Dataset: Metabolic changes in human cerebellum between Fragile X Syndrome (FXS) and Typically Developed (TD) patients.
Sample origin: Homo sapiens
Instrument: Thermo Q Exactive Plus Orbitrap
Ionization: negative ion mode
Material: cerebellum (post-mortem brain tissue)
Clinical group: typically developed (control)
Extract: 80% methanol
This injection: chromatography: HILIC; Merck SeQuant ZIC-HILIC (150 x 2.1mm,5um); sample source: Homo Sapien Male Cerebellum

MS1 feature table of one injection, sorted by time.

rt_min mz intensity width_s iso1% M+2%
2.43 916.473 2.2e5 7 90 -
2.43 102.056 2.0e5 7 - -
2.43 189.113 1.7e5 6 - -
2.43 880.463 1.7e5 7 105 -
2.43 78.744 1.6e5 6 - -
2.43 903.465 1.6e5 6 108 -
2.43 78.707 1.4e5 6 - -
2.43 103.557 1.4e5 9 - -
2.43 103.502 1.4e5 6 - -
2.43 101.942 1.4e5 7 - -
2.43 101.998 1.3e5 7 - -
2.43 930.487 1.0e5 6 78 -
2.43 427.219 9.4e4 6 - -
2.43 611.318 8.8e4 4 73 -
2.43 924.488 8.7e4 7 97 -
2.43 167.019 8.2e4 6 - -
2.43 953.002 7.8e4 10 66 -
2.43 102.111 7.5e4 6 - -
2.43 103.613 7.0e4 7 - -
2.43 79.745 5.3e4 7 - -
2.43 102.054 5.3e4 6 - -
2.43 918.078 4.7e4 7 - -
2.43 699.676 4.6e4 3 - -
2.43 243.135 4.4e4 6 - -
2.43 738.035 4.3e4 6 - -
2.43 103.555 4.3e4 7 - -
2.43 78.743 4.2e4 7 - -
2.43 79.819 4.1e4 6 - -
2.43 728.691 4.0e4 6 - -
2.43 257.176 3.7e4 8 - -
2.43 78.706 3.6e4 6 - -
2.43 199.097 3.6e4 25 - -
2.43 139.006 3.6e4 9 - -
2.43 620.661 3.6e4 6 96 -
2.43 631.797 3.5e4 6 96 -
2.43 625.041 3.5e4 6 - -
2.43 465.286 3.4e4 6 - -
2.43 624.790 3.3e4 6 104 -
2.43 713.021 3.2e4 6 170 -
2.43 125.060 2.8e4 6 - -
